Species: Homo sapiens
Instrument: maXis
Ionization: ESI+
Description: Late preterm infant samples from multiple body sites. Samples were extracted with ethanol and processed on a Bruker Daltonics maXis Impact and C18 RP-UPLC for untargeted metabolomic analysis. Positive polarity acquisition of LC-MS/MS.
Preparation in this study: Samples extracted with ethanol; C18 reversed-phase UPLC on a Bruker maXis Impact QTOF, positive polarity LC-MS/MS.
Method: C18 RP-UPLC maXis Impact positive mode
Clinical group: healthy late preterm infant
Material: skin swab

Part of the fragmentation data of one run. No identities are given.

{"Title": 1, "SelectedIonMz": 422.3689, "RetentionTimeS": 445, "peakList": [[89.0635, 100], [133.0899, 82], [180.9954, 65], [85.1048, 40], [239.1538, 26], [162.9847, 23], [177.1174, 21], [274.1850, 15], [195.1275, 14], [151.1014, 12]]}

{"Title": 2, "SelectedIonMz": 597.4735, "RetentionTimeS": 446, "peakList": [[133.0894, 100], [89.0630, 63], [177.1172, 38], [85.1047, 10], [134.0940, 8], [183.2139, 8], [117.0949, 8], [384.2554, 7], [71.0885, 7], [415.2671, 6]]}

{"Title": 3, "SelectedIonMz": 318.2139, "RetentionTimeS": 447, "peakList": [[318.2147, 100], [207.0589, 24], [251.0880, 24], [161.0679, 22], [277.1042, 18], [150.0676, 15], [233.0748, 15], [149.0635, 14], [205.0959, 14], [163.0326, 12]]}

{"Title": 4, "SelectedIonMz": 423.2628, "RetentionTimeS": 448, "peakList": [[180.9947, 100], [152.9991, 47], [162.9837, 35], [199.0058, 15], [134.9881, 12], [181.9982, 5], [237.0584, 4], [154.0029, 2], [163.9869, 1], [311.1337, 1]]}

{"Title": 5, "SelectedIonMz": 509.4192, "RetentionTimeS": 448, "peakList": [[133.0894, 100], [296.2015, 98], [89.0629, 72], [296.7036, 41], [177.1169, 31], [85.1048, 19], [183.2163, 11], [507.3282, 11], [297.2028, 10], [327.2097, 10]]}

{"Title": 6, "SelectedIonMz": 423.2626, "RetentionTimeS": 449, "peakList": [[180.9946, 100], [152.9990, 49], [162.9836, 36], [199.0058, 15], [134.9879, 11], [181.9980, 4], [237.0584, 4], [154.0019, 2], [163.9864, 2], [89.0627, 1]]}

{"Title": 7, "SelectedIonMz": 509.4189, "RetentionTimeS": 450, "peakList": [[133.0891, 100], [89.0629, 70], [296.2002, 59], [177.1176, 33], [85.1045, 14], [183.2163, 13], [296.7009, 13], [134.0927, 10], [507.3268, 10], [274.1863, 7]]}

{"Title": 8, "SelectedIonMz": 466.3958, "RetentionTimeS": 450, "peakList": [[133.0893, 100], [89.0630, 90], [180.9945, 38], [252.1729, 34], [177.1167, 30], [85.1041, 21], [283.1826, 16], [71.0891, 12], [161.0695, 10], [195.1278, 10]]}

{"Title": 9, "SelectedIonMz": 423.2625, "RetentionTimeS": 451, "peakList": [[180.9945, 100], [152.9989, 51], [162.9835, 36], [199.0053, 18], [134.9877, 12], [237.0583, 5], [181.9982, 4], [89.0631, 3], [133.0892, 2], [163.9859, 2]]}

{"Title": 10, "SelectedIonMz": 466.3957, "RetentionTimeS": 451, "peakList": [[133.0894, 100], [89.0633, 89], [177.1170, 31], [180.9929, 28], [252.1729, 22], [283.1831, 21], [85.1040, 21], [239.1523, 8], [296.1991, 7], [183.2157, 7]]}

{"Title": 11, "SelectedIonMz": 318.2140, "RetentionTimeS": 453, "peakList": [[318.2144, 100], [251.0881, 41], [277.1033, 34], [207.0583, 27], [233.0757, 21], [149.0641, 20], [150.0665, 18], [161.0697, 18], [183.0809, 17], [227.1098, 15]]}

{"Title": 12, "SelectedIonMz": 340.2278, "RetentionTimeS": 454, "peakList": [[340.2284, 100], [298.2816, 43], [105.0375, 28], [251.0852, 28], [207.0587, 27], [163.0810, 25], [280.2693, 24], [277.1045, 22], [318.2142, 19], [233.0743, 15]]}

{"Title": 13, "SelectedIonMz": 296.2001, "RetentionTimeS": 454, "peakList": [[296.2006, 100], [251.0867, 56], [207.0584, 50], [277.1032, 38], [161.0684, 36], [183.0823, 33], [233.0784, 27], [205.0957, 22], [163.0322, 21], [139.0545, 14]]}

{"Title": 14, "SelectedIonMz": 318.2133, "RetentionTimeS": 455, "peakList": [[318.2140, 100], [207.0590, 33], [251.0864, 32], [149.0638, 28], [233.0761, 26], [277.1041, 25], [150.0653, 23], [161.0701, 19], [163.0333, 19], [205.0972, 15]]}

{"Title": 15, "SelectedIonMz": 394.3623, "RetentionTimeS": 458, "peakList": [[133.0900, 100], [89.0631, 95], [195.1280, 93], [85.1039, 29], [151.1000, 23], [183.2069, 17], [71.0879, 13], [213.1694, 12], [295.2501, 12], [177.1160, 11]]}

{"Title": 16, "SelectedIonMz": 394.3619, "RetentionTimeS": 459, "peakList": [[133.0881, 100], [89.0629, 88], [195.1264, 68], [177.1155, 30], [377.3285, 30], [85.1043, 29], [151.1015, 25]]}

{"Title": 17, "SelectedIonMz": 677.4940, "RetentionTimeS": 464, "peakList": [[677.4954, 100], [365.1430, 17], [337.1125, 9], [366.1456, 3], [338.1157, 2], [675.4731, 1]]}

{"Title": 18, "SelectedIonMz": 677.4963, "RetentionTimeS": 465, "peakList": [[677.4962, 100], [365.1442, 13], [337.1106, 7], [366.1452, 3], [338.1193, 1], [675.4631, 1], [631.4034, 1]]}

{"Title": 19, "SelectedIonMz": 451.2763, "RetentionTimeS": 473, "peakList": [[451.2768, 100], [245.2341, 9], [133.0909, 9], [395.2149, 8], [449.2643, 8], [177.1143, 6], [448.3290, 6], [109.1046, 5], [205.1640, 5], [425.3539, 5]]}

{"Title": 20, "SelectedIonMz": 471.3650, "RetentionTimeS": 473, "peakList": [[453.3477, 100], [454.3467, 49], [469.3399, 36], [425.3536, 34], [383.3401, 24], [426.3604, 15], [456.3597, 13], [435.3318, 12], [123.0837, 11], [189.1136, 11]]}

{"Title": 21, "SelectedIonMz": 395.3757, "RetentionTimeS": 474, "peakList": [[145.1045, 100], [159.1202, 99], [395.3759, 70], [147.1195, 48], [133.1043, 43], [131.0887, 27], [105.0730, 26], [95.0889, 26], [81.0720, 26], [199.1519, 24]]}

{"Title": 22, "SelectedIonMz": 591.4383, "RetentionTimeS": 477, "peakList": [[411.3707, 100], [589.4406, 34], [412.3743, 32], [413.3782, 5], [429.3815, 4], [393.3618, 1], [430.3852, 1], [81.0732, 1]]}

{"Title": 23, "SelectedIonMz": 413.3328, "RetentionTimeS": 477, "peakList": [[413.3324, 100], [411.3690, 10], [157.1030, 2], [121.1030, 1], [393.3598, 1], [95.0904, 1], [147.1214, 1], [123.1166, 1], [145.1006, 1], [81.0735, 1]]}

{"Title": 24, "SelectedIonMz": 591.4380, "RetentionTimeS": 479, "peakList": [[411.3708, 100], [412.3741, 32], [589.4396, 20], [413.3799, 5], [429.3817, 4], [591.4449, 1], [393.3580, 1], [81.0725, 1]]}

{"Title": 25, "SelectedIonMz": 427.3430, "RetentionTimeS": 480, "peakList": [[427.3455, 100], [381.3247, 12], [273.2241, 6], [340.2803, 5], [339.2778, 4], [243.1781, 4], [159.1204, 4], [173.1424, 4], [203.1513, 4], [382.3220, 3]]}

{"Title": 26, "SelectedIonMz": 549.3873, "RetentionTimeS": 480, "peakList": [[549.3876, 100], [546.4168, 21], [547.4193, 5], [547.3713, 5], [337.1113, 3], [421.2234, 1], [381.1967, 1], [545.4111, 1], [243.1264, 1], [338.1135, 1]]}

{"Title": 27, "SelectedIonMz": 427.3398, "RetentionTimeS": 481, "peakList": [[427.3436, 100], [381.3220, 18], [135.1185, 8], [185.1376, 8], [340.2812, 7], [159.1207, 7], [173.1364, 5], [382.3235, 5], [325.2667, 4], [147.1194, 4]]}

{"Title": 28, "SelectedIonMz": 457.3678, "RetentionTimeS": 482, "peakList": [[455.3605, 100], [421.3546, 47], [439.3653, 15], [422.3578, 15], [437.3500, 14], [440.3664, 6], [438.3539, 6], [193.1624, 5], [187.1529, 5], [403.3414, 5]]}

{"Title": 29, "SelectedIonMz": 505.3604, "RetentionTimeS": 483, "peakList": [[505.3596, 100], [502.3913, 24], [503.3907, 9], [501.3875, 2], [377.1960, 1], [337.1635, 1], [156.0807, 1], [186.0958, 1]]}

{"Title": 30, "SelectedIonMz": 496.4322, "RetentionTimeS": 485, "peakList": [[493.3385, 100], [494.3415, 85], [441.2205, 76], [365.1989, 37], [133.0891, 35], [385.1534, 31], [439.2024, 29], [89.0610, 22], [177.1163, 17], [442.2193, 13]]}

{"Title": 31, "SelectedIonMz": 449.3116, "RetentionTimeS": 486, "peakList": [[449.3118, 100], [447.3072, 4], [447.2610, 3], [177.1681, 3], [362.2690, 3], [393.3591, 3], [133.0903, 3]]}

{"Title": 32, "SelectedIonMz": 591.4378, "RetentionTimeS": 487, "peakList": [[411.3712, 100], [589.4409, 84], [412.3740, 31], [591.4404, 6], [413.3781, 6], [429.3835, 5], [393.3571, 2], [430.3862, 2], [81.0739, 1], [107.0513, 1]]}

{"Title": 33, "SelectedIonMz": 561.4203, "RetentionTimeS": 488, "peakList": [[559.3913, 100], [175.1363, 8], [558.3663, 7], [117.0923, 6]]}

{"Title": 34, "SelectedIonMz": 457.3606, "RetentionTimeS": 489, "peakList": [[457.3598, 100], [455.3602, 19], [437.3506, 4], [421.3585, 4], [439.3624, 2], [422.3627, 2], [175.1497, 1], [438.3560, 1], [119.0898, 1], [149.1373, 1]]}

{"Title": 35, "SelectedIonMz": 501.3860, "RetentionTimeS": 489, "peakList": [[501.3860, 100], [498.2856, 3], [499.3614, 1], [499.3089, 1], [498.3752, 1], [442.2237, 1]]}

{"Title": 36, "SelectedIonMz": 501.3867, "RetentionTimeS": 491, "peakList": [[501.3850, 100], [499.3773, 2], [499.3000, 1], [463.3238, 1]]}

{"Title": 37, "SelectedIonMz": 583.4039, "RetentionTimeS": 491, "peakList": [[583.4036, 100], [263.0010, 21], [264.0060, 10], [180.9933, 8], [235.0079, 6], [133.0914, 6], [236.0091, 6], [581.4219, 4], [177.1147, 3], [265.0040, 3]]}

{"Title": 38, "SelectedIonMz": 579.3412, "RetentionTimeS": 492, "peakList": [[263.0001, 100], [180.9930, 42], [235.0049, 33], [244.9887, 19], [319.0637, 15], [216.9942, 10], [264.0031, 10], [237.0566, 9], [449.2019, 9], [219.0099, 8]]}

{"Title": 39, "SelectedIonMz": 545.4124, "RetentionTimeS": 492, "peakList": [[545.4116, 100], [543.4030, 3], [543.3348, 2], [337.1084, 2], [215.1412, 2]]}

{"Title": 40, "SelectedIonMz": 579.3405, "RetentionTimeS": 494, "peakList": [[262.9998, 100], [180.9933, 47], [235.0047, 36], [244.9895, 20], [319.0643, 15], [199.0047, 9], [237.0568, 9], [162.9824, 8], [264.0031, 8], [449.2030, 8]]}

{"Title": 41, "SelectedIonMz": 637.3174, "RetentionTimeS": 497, "peakList": [[581.2540, 100], [393.0935, 40], [637.3160, 38], [525.1898, 33], [582.2574, 33], [337.0301, 29], [526.1943, 9], [147.1189, 7], [394.0964, 6], [469.1271, 6]]}

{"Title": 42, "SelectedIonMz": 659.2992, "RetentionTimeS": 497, "peakList": [[659.3002, 100], [657.4662, 21], [656.4452, 3], [657.3926, 3], [581.2437, 1]]}

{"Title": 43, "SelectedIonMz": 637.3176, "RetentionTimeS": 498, "peakList": [[581.2540, 100], [393.0942, 39], [525.1899, 36], [637.3174, 35], [582.2566, 33], [337.0310, 29], [526.1948, 8], [394.0984, 8], [583.2610, 7], [147.1195, 7]]}

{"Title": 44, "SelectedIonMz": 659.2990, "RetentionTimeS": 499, "peakList": [[659.2988, 100], [657.4701, 64], [656.4386, 5]]}

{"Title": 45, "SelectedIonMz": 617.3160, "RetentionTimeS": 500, "peakList": [[617.3188, 100], [540.0158, 91], [477.9980, 32], [315.1024, 30], [558.0266, 29], [393.9791, 24], [269.1404, 24], [476.0032, 23], [455.9955, 22], [259.0397, 15]]}

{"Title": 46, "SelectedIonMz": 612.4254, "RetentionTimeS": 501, "peakList": [[612.4249, 100], [283.2687, 7], [609.4157, 6], [609.3438, 5], [269.1408, 5], [315.1028, 5], [610.4202, 3], [180.9951, 3], [389.1736, 3], [610.3314, 3]]}

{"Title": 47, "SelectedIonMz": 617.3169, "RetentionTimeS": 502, "peakList": [[617.3167, 100], [540.0154, 79], [477.9953, 32], [558.0269, 30], [269.1408, 28], [315.1045, 23], [476.0001, 22], [259.0389, 19], [455.9961, 17], [393.9785, 17]]}

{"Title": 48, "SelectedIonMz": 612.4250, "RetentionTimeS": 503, "peakList": [[612.4254, 100], [315.1041, 7], [269.1431, 4], [389.1777, 4], [609.3434, 3], [609.4167, 3], [283.2661, 3], [561.2546, 2], [180.9922, 2], [609.9328, 2]]}

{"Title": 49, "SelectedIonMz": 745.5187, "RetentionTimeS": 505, "peakList": [[745.5191, 100], [309.2839, 1], [743.5073, 1], [310.2890, 1], [742.5409, 1], [365.1354, 1]]}

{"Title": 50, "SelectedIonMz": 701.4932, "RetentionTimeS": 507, "peakList": [[701.4929, 100], [310.2852, 2], [699.4680, 1], [365.1375, 1], [698.5164, 1], [309.2851, 1]]}

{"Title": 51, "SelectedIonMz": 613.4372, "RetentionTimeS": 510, "peakList": [[613.4384, 100], [611.4138, 17], [611.9155, 9], [317.1767, 1], [610.3627, 1], [457.2662, 1], [590.3084, 1], [611.0864, 1]]}

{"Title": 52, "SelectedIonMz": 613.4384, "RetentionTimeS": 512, "peakList": [[613.4379, 100], [611.4174, 19], [611.9150, 19], [459.2782, 3], [317.1753, 2], [505.2855, 2], [610.4027, 2], [427.3604, 2], [611.3311, 2], [507.2981, 1]]}

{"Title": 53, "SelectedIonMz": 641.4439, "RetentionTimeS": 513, "peakList": [[641.4448, 100], [639.4641, 4], [639.4260, 3], [639.3817, 2], [305.1619, 2], [337.1201, 2], [639.8851, 1], [638.4100, 1], [117.0945, 1]]}

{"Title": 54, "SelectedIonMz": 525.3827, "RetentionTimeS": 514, "peakList": [[525.3849, 100], [523.3646, 15], [522.6100, 5], [523.6011, 5]]}

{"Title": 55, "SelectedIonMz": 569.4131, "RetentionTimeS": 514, "peakList": [[569.4121, 100], [368.3590, 26], [123.1181, 5], [567.3755, 5], [311.3021, 4], [369.3629, 3]]}

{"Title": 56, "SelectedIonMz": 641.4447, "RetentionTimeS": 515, "peakList": [[641.4451, 100], [305.1651, 2], [639.3857, 2], [117.0928, 2], [447.3016, 1], [389.2567, 1], [621.4202, 1], [638.4302, 1], [639.8881, 1], [337.1118, 1]]}

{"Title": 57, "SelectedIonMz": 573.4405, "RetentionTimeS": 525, "peakList": [[573.4421, 100], [337.1083, 5], [365.1392, 4], [261.1091, 3], [411.3686, 3], [571.3873, 3], [571.4304, 2]]}

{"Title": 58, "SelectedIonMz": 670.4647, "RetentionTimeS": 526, "peakList": [[670.4634, 100], [667.5233, 6], [668.5248, 4], [667.4230, 4], [668.4614, 2], [621.4236, 2], [668.4083, 2], [175.1346, 2], [447.2980, 1], [117.0939, 1]]}

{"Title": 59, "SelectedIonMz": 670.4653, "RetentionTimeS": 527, "peakList": [[670.4649, 100], [667.5219, 4], [667.4012, 2], [157.1058, 2], [668.5272, 2], [313.2041, 1], [389.2521, 1], [668.4050, 1], [668.4426, 1], [337.1149, 1]]}

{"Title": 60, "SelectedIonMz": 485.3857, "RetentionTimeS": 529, "peakList": [[485.3905, 100], [466.3972, 7], [483.3599, 5]]}
